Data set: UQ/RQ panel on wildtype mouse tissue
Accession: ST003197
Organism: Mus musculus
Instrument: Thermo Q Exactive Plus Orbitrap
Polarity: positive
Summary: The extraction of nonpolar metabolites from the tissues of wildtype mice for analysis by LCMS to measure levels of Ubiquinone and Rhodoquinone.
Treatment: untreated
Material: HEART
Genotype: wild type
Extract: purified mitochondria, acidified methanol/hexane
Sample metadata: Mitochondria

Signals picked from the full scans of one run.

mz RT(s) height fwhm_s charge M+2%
675.232 30 9.4e4 2 - -
915.381 31 6.6e5 1 2 -
845.346 31 5.0e5 1 2 -
727.286 31 3.2e5 1 2 -
624.716 31 1.8e5 1 - -
767.817 31 1.2e5 1 1 -
974.381 31 1.1e5 1 - -
897.854 31 8.1e4 1 2 -
855.825 31 7.9e4 2 - -
893.377 31 6.7e4 1 2 -
808.808 31 6.2e4 1 - -
715.303 31 3.3e7 1 1 20
953.401 31 1.4e7 1 1 28
964.389 31 6.2e5 1 2 -
886.360 31 5.7e5 1 2 -
972.375 31 3.1e5 2 2 -
726.288 31 2.9e5 2 2 -
715.041 31 2.4e5 1 - -
715.565 31 2.1e5 1 1 -
715.512 31 2.0e5 1 - -
861.314 31 1.2e5 1 2 -
728.282 31 1.1e5 2 2 -
953.902 31 2.7e6 1 1 13
834.353 31 2.0e6 1 2 -
734.276 31 1.9e6 2 2 -
623.213 31 6.8e5 1 2 -
742.266 31 4.0e5 1 2 -
607.242 31 3.3e5 2 2 -
980.370 31 1.8e5 2 1 -
715.801 31 1.3e5 1 1 -
966.882 31 1.1e5 1 - -
980.844 31 9.1e4 1 - -
625.205 31 8.9e4 1 1 -
764.220 31 7.8e4 1 - -
732.327 31 7.4e4 1 - -
786.281 31 6.7e4 2 - -
981.866 31 6.6e4 1 - -
699.311 31 6.0e4 1 - -
920.334 31 5.9e4 1 - -
770.223 31 8.3e5 2 - -
853.326 31 6.0e5 2 2 -
735.776 31 5.0e5 2 - -
973.379 31 2.4e5 2 - -
715.100 31 1.7e5 1 - -
608.741 31 1.6e5 1 - -
616.729 31 2.2e5 2 1 59
973.873 31 1.4e5 2 - -
856.336 31 1.9e5 2 2 -
636.327 31 8.7e4 2 - -
696.257 31 6.7e4 0 - -
769.221 31 2.3e6 2 - -
771.221 31 8.9e5 2 1 39
741.281 31 2.9e5 2 - -
737.504 31 7.8e4 2 - -
737.784 31 2.7e5 2 1 -
767.220 31 1.4e5 2 1 -
774.211 31 1.2e5 2 - -
900.737 31 1.2e5 2 - -
992.354 31 1.0e5 2 - -
753.251 32 1.2e6 3 1 -
759.268 32 1.8e5 3 - -
775.220 32 1.0e5 2 1 40
619.166 32 9.7e4 1 - -
635.141 32 8.9e4 2 1 -
888.567 32 7.0e4 2 1 -
757.254 32 6.8e4 1 - -
904.589 32 2.1e5 2 - -
836.563 32 9.2e4 1 - -
816.700 32 6.5e4 2 - -
617.220 32 2.0e6 1 - -
603.204 32 1.5e6 1 1 12
619.221 32 1.8e5 1 - -
791.204 32 1.4e5 1 - -
779.276 32 9.6e4 1 - -
765.259 32 9.4e4 1 - -
747.247 32 9.1e4 1 - -
702.268 32 6.3e4 1 - -
998.431 32 1.2e5 1 - -
677.208 32 7.6e4 2 1 -
684.287 32 2.5e6 1 1 13
760.335 32 5.2e5 1 1 18
846.339 32 3.0e5 1 1 17
922.386 32 1.5e5 1 1 19
775.236 32 1.1e5 0 - -
671.114 32 8.8e4 1 - -
608.241 32 2.1e6 1 1 7
706.271 32 4.1e5 1 1 16
770.296 32 3.1e5 1 - -
655.146 32 1.2e5 1 1 46
630.223 33 3.5e5 1 1 -
612.128 33 1.4e5 1 1 51
626.257 33 1.2e5 1 - -
728.250 33 1.1e5 1 - -
788.309 33 7.5e4 1 - -
625.189 33 1.1e5 2 - -
700.174 33 6.7e4 1 - -
648.235 33 6.6e4 1 - -
836.535 38 1.0e5 6 - -
788.616 39 1.1e5 4 - -
788.638 40 1.3e5 5 - -
